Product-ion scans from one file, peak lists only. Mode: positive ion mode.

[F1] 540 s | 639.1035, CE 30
large (over 20%): 136.0620 362.0233
medium (5 to 20%): 268.1043 275.0202 293.0309 298.0613 324.0617 346.0271 380.0338 494.0655
small (up to 5%): 162.0412 244.9792 262.9898 302.0008 337.0572 359.0108 364.0377 388.0029 407.0626 445.0247 463.0347 463.1957

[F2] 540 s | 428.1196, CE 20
large (over 20%): 177.0550
medium (5 to 20%): 252.1238
small (up to 5%): 153.0776 158.9747 160.8750 187.9817 194.1195 206.0358 217.0386 221.2215 232.9859 239.0581 252.0716 252.0872 258.0756 262.9907 265.1371 274.7310 315.0853 398.6715 410.0674

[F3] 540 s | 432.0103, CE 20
large (over 20%): 244.9794 262.9900 335.0268 353.0371
medium (5 to 20%): 54.9263 58.9119 73.9170 87.1218 218.0208 228.7484 237.0753 244.0573 256.0355 256.0971 256.1176 281.0005 287.0797 371.0480 383.9444 404.0247 408.9570 429.0823

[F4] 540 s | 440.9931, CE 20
large (over 20%): 121.0286 260.0244 265.0703 265.1053 317.0459
medium (5 to 20%): 253.0370 265.1409 283.0856 361.0352 381.0869
small (up to 5%): 226.0007 233.0087 247.0956 252.0401 253.0218 265.0509 270.9524 271.0486 325.0965 350.9742 353.0910 400.0208

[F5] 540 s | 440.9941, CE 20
large (over 20%): 121.0288 253.0379 260.0247 317.0463
medium (5 to 20%): 78.9164 87.0023 233.0096 252.0193 252.0414 265.0521 265.0703 265.1058 265.1415 283.0863 361.0366
small (up to 5%): 85.9501 138.9652 215.7999

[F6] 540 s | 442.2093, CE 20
large (over 20%): 232.9860 442.2081
medium (5 to 20%): 121.0286 266.1755 318.0452 419.9179 424.1974
small (up to 5%): 78.8768 122.0318 168.9398 178.2287 249.8937 252.0412 261.0262 279.1050 289.0176 317.0459 327.8562 344.8774 362.0374 392.3932 418.9218

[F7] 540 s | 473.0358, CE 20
large (over 20%): 262.9905 296.0221 335.0262 353.0369 371.0477
medium (5 to 20%): 226.9698 244.9792 262.0061 295.0241 385.8701 432.9928 450.1443
small (up to 5%): 77.9255 153.8901 168.1095 219.9781 249.8121 273.1490 285.0650 330.2116

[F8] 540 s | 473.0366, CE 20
large (over 20%): 296.0222 335.0265 353.0371
medium (5 to 20%): 244.9798 262.0064 262.9901 295.0240 371.0468
small (up to 5%): 89.9725 166.8522 207.1012 240.9227 243.9954 267.9953 281.0016 296.1857 350.7902 405.4638 410.9525 439.1852 458.2787 465.0132

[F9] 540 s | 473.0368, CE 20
large (over 20%): 296.0225 335.0268 353.0372 371.0477
medium (5 to 20%): 178.2271 244.9794 247.1059 262.9904 281.0008 393.0504 393.1131
small (up to 5%): 71.8917 99.9427 262.0067 266.8040 296.0762 297.0963 357.0248 379.6553 411.1204 414.9188 457.3849

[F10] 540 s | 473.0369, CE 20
large (over 20%): 296.0224 335.0268 353.0372
medium (5 to 20%): 178.2265 244.9794 262.9903 295.0244 297.0202 371.0487
small (up to 5%): 51.9514 123.0132 131.0653 177.0547 218.7503 226.9680 258.1861 260.3026 262.0072 269.0965 311.2741 427.2903 434.2172

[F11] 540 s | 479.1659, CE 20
large (over 20%): 285.1236 479.1662
medium (5 to 20%): 178.2274 303.0858 303.1340 455.9779
small (up to 5%): 53.9617 67.0661 73.0553 104.0125 228.0365 248.1408 249.7849 335.7275 358.0128 358.0369 374.1450 376.0208 394.0374 407.2732 437.9687 473.9885

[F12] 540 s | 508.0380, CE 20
large (over 20%): 276.0305 338.0313
medium (5 to 20%): 275.0327 294.0411
small (up to 5%): 59.0596 93.9752 160.8678 179.0703 188.0523 199.0379 219.2633 219.9946 227.1794 276.0987 302.9735 320.0010 320.0217 320.9837 337.0331 338.0678 440.7859 499.8973

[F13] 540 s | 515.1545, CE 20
large (over 20%): 305.1578
small (up to 5%): 53.9913 61.9334 83.0218 124.9808 139.0393 147.9959 153.0551 272.9992 353.0168 382.2588 406.0788

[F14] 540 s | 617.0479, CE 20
large (over 20%): 271.0117 313.0222 341.0163 361.0594 429.0330
medium (5 to 20%): 254.0090 255.0163 281.0076 325.0225 327.0011 349.0226 353.0181 367.0322 369.0117 371.0282 374.9679 401.0389 411.0206 429.0636 441.0160 447.0446
small (up to 5%): 398.2107

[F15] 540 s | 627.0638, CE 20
large (over 20%): 422.0218 440.0326
medium (5 to 20%): 121.0285 178.2261 196.0604 232.9858 342.0651 360.0764 414.2361 458.0443
small (up to 5%): 78.0529 89.0430 126.9271 136.0075 178.0579 268.0254 367.0258 417.0767 471.4329 495.9508 505.5617 579.5694

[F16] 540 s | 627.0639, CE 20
large (over 20%): 196.0605 422.0219 440.0325
medium (5 to 20%): 121.0286 232.9860 252.0179 342.0643 417.0779 458.0432
small (up to 5%): 66.9353 101.8992 120.8567 177.0551 197.0245 207.8358 270.0285 275.0651 348.0396 360.0773 410.2478 557.3292

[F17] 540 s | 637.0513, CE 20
large (over 20%): 232.9857 335.0265 353.0374 432.0097 432.9944 450.0206 468.0303
medium (5 to 20%): 122.0636 131.9195 178.2264 327.2129 336.0488 358.9309 371.0478 408.6947 414.9843 449.0205 498.3206
small (up to 5%): 64.0729 174.8823 503.4550

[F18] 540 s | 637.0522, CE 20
large (over 20%): 232.9863 335.0266 353.0375 432.0095 450.0208 468.0317
medium (5 to 20%): 262.9901 322.0675 352.0534 371.0475 414.9834 427.1585 432.9942 449.1352 451.0054
small (up to 5%): 183.9461 245.2307 353.9193 436.1097 541.1624 576.8842 581.9142

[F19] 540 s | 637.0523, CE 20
large (over 20%): 335.0269 353.0367 432.0090 432.9942 450.0209 468.0292
medium (5 to 20%): 138.8283 224.0137 224.1161 232.9863 292.2741 303.8048 371.0480 408.1085 414.9836 422.7860 424.0888 465.3077 587.8578
small (up to 5%): 342.8770

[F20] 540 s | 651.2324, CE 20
large (over 20%): 530.2137
medium (5 to 20%): 192.1020 209.1283 232.9853 330.1475 354.1823 371.8413 383.0187
small (up to 5%): 137.0009 148.1124 154.8928 202.8090 224.2736 242.0084 278.0357 392.1705 441.2151 444.4614 463.0447 480.9937 500.2964 634.3143

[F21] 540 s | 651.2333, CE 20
large (over 20%): 530.2134
medium (5 to 20%): 209.1284 232.9854 354.1814
small (up to 5%): 60.9511 70.9478 137.1579 148.1122 165.1386 189.0595 211.9504 217.1041 249.9148 272.8725 322.0921 330.1485 341.9838 373.1672 383.0187 407.9340 459.8885 489.9764

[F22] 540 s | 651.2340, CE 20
large (over 20%): 530.2131
medium (5 to 20%): 209.1286 354.1815 383.0190
small (up to 5%): 72.0806 148.1118 165.1392 192.1020 206.8176 214.8089 232.9856 322.0921 330.1483 331.1461 382.3725 405.1937 413.1193 446.9830 475.0745 480.0580 493.0832 641.5733

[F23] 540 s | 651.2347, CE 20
large (over 20%): 530.2134
medium (5 to 20%): 209.1288 232.9853 322.0920 354.1806
small (up to 5%): 70.9345 199.7775 214.2537 227.0745 328.1655 330.1489 362.2775 401.3844 443.9569 515.7510 619.2354

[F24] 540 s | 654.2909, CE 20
large (over 20%): 217.1050 250.1806
medium (5 to 20%): 58.0653 232.9854
small (up to 5%): 54.9654 77.0374 91.8868 118.9982 143.0591 164.8144 183.2034 199.0378 225.1491 275.7538 278.9945 287.0329 322.9972 463.4410 493.9463 499.0807 514.5780 585.0413

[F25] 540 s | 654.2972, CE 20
large (over 20%): 217.1051 250.1807
medium (5 to 20%): 58.0654 232.9860 233.9895
small (up to 5%): 63.0864 64.9859 85.9358 90.9126 102.9318 132.0358 177.0552 182.0817 224.8915 290.9927 314.2739 350.0708 396.0141 423.0351 467.0614 557.8734

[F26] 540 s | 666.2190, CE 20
large (over 20%): 232.9859 456.2235
medium (5 to 20%): 58.0654
small (up to 5%): 107.8697 178.2264 233.9890 234.9812 261.1311 298.7805 340.7769 342.1868 349.8871 376.2616 399.0000 421.3404 495.9245 513.9644 539.5236 540.4375 641.9447 656.3376

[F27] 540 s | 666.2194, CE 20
large (over 20%): 456.2231
medium (5 to 20%): 232.9857
small (up to 5%): 54.0717 58.0651 119.8404 174.1582 178.2283 233.9875 267.9946 271.7669 299.1685 317.8678 354.3957 380.9895 397.9610 398.9984 406.7036 409.0901 478.2036 489.0457 536.0463 583.8348

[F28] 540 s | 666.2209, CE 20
large (over 20%): 456.2236
medium (5 to 20%): 58.0654 232.9859
small (up to 5%): 168.1924 178.1693 178.2256 195.1678 255.1431 259.0553 261.1308 280.1914 295.0253 397.9646 457.2264 478.2047 484.3398 496.9565 506.0193 513.9645 543.6633 557.7097 608.8774

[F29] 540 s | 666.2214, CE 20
large (over 20%): 232.9860 456.2238
medium (5 to 20%): 58.0654
small (up to 5%): 93.9988 129.0461 178.2243 180.0352 206.7765 207.8097 233.9887 261.1311 280.1903 295.0236 506.0189 513.9671 563.7962 659.2467

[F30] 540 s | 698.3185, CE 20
large (over 20%): 261.1311
medium (5 to 20%): 250.1805 510.1419
small (up to 5%): 70.0631 90.9558 199.0366 232.9855 274.0924 280.1908 283.7567 314.1712 334.1103 352.1212 394.1320 442.9760 452.1122 481.7854 504.9258 522.9315 578.0806 587.7986 637.7032

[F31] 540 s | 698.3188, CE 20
large (over 20%): 261.1314
medium (5 to 20%): 250.1814 274.0927 504.9291 510.1435
small (up to 5%): 71.9772 106.9000 140.1787 159.0744 199.0379 201.9266 319.1048 328.1844 352.1198 413.8094 424.9669 438.0233 495.4026 558.5698 619.9133 631.0675 672.9909

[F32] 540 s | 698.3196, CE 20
large (over 20%): 261.1314
medium (5 to 20%): 510.1419
small (up to 5%): 62.9985 65.9396 202.1522 245.9485 250.1803 280.1904 314.3318 365.3621 405.6509 411.7751 504.9237 551.8777 636.2596

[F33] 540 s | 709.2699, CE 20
large (over 20%): 261.1314
medium (5 to 20%): 53.0750 113.1309 178.2059 178.2319 232.9861 272.7019 288.0500 342.0527 343.8705 371.3701 388.0880 408.2380 444.6530 519.2775 608.2269 620.2474 661.1011
small (up to 5%): 242.9544 350.7353 353.0365 535.2328

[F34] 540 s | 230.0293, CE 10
large (over 20%): 207.0130 230.0292
medium (5 to 20%): 165.9939 184.0045 189.0106
small (up to 5%): 140.0164 147.9833 182.0272 202.0102 212.1644 221.0288

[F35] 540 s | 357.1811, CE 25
large (over 20%): 357.1807
small (up to 5%): 152.1070 339.1703

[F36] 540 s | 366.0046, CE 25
large (over 20%): 134.9841 177.9901 183.0092 196.0005 201.0198 226.0149 305.9719
medium (5 to 20%): 91.9781 109.9888 117.9576 135.9682 152.9945 172.9525 196.9899 204.0110 220.0058 221.9979 222.0218 245.0144 283.9678 286.0467 323.9823

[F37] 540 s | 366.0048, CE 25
large (over 20%): 134.9841 177.9899 196.0006 226.0148
medium (5 to 20%): 152.9949 155.1069 183.0095 190.0868 199.0044 201.0202 203.9880 204.0113 220.0062 221.9983 222.0215 242.0100 245.0143 283.9683 305.9715 308.0506 323.9835 347.9711

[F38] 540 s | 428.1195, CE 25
large (over 20%): 177.0549
small (up to 5%): 71.0857 85.1015 92.9653 111.0444 217.0385 244.9803 252.1247 257.0702 258.0732 262.9904 349.6516 356.0262 378.2733 404.9086 410.0681

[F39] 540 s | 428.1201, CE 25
large (over 20%): 177.0550
small (up to 5%): 85.1013 98.9844 105.0239 111.0441 129.0549 217.0388 235.0490 251.1262 252.0880 252.1251 257.0708 270.0073 369.2844 410.0662 413.8982

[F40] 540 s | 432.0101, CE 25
large (over 20%): 244.9795 256.0354 262.9901 281.0008 335.0269 353.0377
medium (5 to 20%): 147.0444 178.2284 226.9698 250.0397 255.0326 274.0449 371.0474 396.1770 408.9584
small (up to 5%): 89.0596 114.0666 140.0979 142.0186 232.7788 327.0134 357.1527

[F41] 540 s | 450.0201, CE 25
large (over 20%): 273.0428 274.0692 274.1065 335.0275 353.0374
medium (5 to 20%): 215.8780 217.9949 254.2696 262.9901 272.0817 274.1441 301.8073 342.0446 353.3591 390.3816 426.4838 432.1654
small (up to 5%): 162.0489 268.2492

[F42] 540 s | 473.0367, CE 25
large (over 20%): 244.9797 262.9903 281.0007 296.0226 335.0270 353.0373
medium (5 to 20%): 90.1188 177.0547 179.8065 196.9375 226.9690 295.0244 297.0214 318.0701 318.7374 371.0481 375.9791 393.0502 410.9565 450.0208 458.0194 471.3596

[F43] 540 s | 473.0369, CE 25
large (over 20%): 244.9796 262.9901 281.0009 296.0222 335.0266 353.0373
medium (5 to 20%): 181.0179 226.9699 295.0247 297.0198 359.3784 371.0482 375.9809 410.9525 432.9943 450.0206 468.0311
small (up to 5%): 51.0144 199.0294 213.2667 296.1861 450.4840

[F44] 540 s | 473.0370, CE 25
large (over 20%): 244.9790 262.9901 281.0006 296.0218 335.0264 353.0373 371.0474
medium (5 to 20%): 295.0244 297.1235 393.0507 393.1138 411.1202
small (up to 5%): 94.0394 102.0561 112.0424 160.9025 169.1335 177.0550 266.9621 304.0164 309.2920 356.9200

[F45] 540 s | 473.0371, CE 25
large (over 20%): 244.9794 262.9902 296.0227 335.0268 353.0373
medium (5 to 20%): 198.9179 226.9696 281.0005 295.0241 296.1875 371.0473 393.1103 414.8124 467.8384
small (up to 5%): 71.0043 149.1342 174.8784 192.8066 218.9459 248.2779 308.9492 315.0193

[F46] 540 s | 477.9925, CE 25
large (over 20%): 248.9513 266.9616 375.0191 436.9663 454.9762 472.9871
medium (5 to 20%): 284.9722 357.0087 393.0302
small (up to 5%): 87.0073 114.0665 141.8441 178.2260 239.1173 293.0468 302.0569 309.0435 327.8594 373.0037 402.1615 418.0669 425.7748

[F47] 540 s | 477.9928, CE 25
large (over 20%): 266.9615 284.9719 302.1370 357.0084 375.0193 393.0302 436.9653 454.9764
medium (5 to 20%): 248.9509 290.0204 302.0530 302.1024 373.0042 391.0121 472.9866
small (up to 5%): 172.2000 192.0541 273.7977 308.0452 322.7010 377.9448 438.8148

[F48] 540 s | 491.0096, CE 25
large (over 20%): 259.0758 273.0426 321.0762 352.9996
medium (5 to 20%): 58.0251 58.0653 134.0918 162.8946 182.0111 206.0115 206.0495 223.0380 258.7080 262.9906 274.3386 277.0863 286.0057 304.0174 370.0258 409.9993 436.3134 461.3730

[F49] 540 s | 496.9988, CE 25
large (over 20%): 83.0219 296.0223 375.0185 454.9762 472.9860
medium (5 to 20%): 158.0640 266.9612 284.9726 285.9327 287.1008 295.0243 357.0092 375.9785 393.0309 424.9677 436.9662
small (up to 5%): 51.0394 70.0652 163.0335 309.0045 344.9935 359.0068

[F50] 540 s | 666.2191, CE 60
large (over 20%): 58.0653
small (up to 5%): 153.0285

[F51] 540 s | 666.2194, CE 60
large (over 20%): 58.0653
small (up to 5%): 70.0651 86.1055 136.0620 178.2277 222.7726 224.2006 232.0976 248.0639 291.3506 319.6736 403.2895 407.0504 468.0138 469.6523 473.5368 584.8717 587.5603 637.7834

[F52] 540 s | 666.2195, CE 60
large (over 20%): 58.0653
small (up to 5%): 56.8978 92.0589 108.9454 122.0175 153.0290 178.2143 201.9679 204.2357 279.7842 297.9460 323.0449 462.7832 485.3706 546.1697 574.7225 579.5313 601.6757 643.6841

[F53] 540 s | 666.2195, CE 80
large (over 20%): 58.0653
small (up to 5%): 56.9649 78.0661 86.0645 111.0020 143.8613 151.8164 196.1719 220.9940 301.1959 302.8318 567.3146 569.1014 627.2855

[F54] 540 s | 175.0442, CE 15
large (over 20%): 146.0416 175.0444
medium (5 to 20%): 133.0337 155.0469
small (up to 5%): 69.0702 98.0128 111.0206 117.0390 119.0859 124.0285 126.0441 133.1016 137.0362 147.1173

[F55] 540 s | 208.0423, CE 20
large (over 20%): 84.9596 105.0331 162.0534 167.0550 190.1058
medium (5 to 20%): 95.0489 102.9699 104.0490 106.0363 125.9854 134.0591 143.9957
small (up to 5%): 58.0655 69.0336 86.0598 105.0693 133.0639 192.0316

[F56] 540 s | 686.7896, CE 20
large (over 20%): 274.0921 292.1029 314.1711
medium (5 to 20%): 120.0022 177.7915 197.0447 204.0864 215.8667 232.1421 232.9862 259.0252 275.0963 298.0144 315.1747 366.7570 377.1858 392.0220 423.3535 425.1787 429.0906 499.0279
small (up to 5%): 151.1989

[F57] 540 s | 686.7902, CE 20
large (over 20%): 274.0923 292.1031 314.1714
medium (5 to 20%): 167.0337 197.0446 204.0868 232.9857 256.0817 275.0963 315.1736
small (up to 5%): 80.9934 92.9817 114.8733 132.9418 242.1182 290.8741 340.4191 379.4533 414.0263 597.6672

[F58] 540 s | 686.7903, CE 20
large (over 20%): 274.0922 292.1027 314.1711
medium (5 to 20%): 167.0338 178.2266 186.0760 204.0864 232.9853 256.0811 275.0949 315.1743
small (up to 5%): 50.0374 61.0700 135.8672 179.0337 197.0445 215.0547 425.8039 456.0461 491.5233 567.0009 622.0188

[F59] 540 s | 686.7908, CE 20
large (over 20%): 274.0922 292.1026 314.1713
medium (5 to 20%): 167.0337 197.0445 204.0867 232.9854 256.0823 275.0956 315.1746
small (up to 5%): 103.9144 136.9816 186.0761 216.9882 244.8132 314.1923 320.1021 415.2195 495.9917 538.8110 542.7382 548.3849

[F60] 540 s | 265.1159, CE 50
large (over 20%): 58.0645 59.0678
medium (5 to 20%): 56.9641
small (up to 5%): 55.0534 55.9337 67.0535 69.0692 79.0536 81.0692 84.0437 84.9591 91.0536 97.9905 116.0012 142.0170 151.0473 160.0276 174.9001 192.9106

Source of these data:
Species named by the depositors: Homo sapiens
Project: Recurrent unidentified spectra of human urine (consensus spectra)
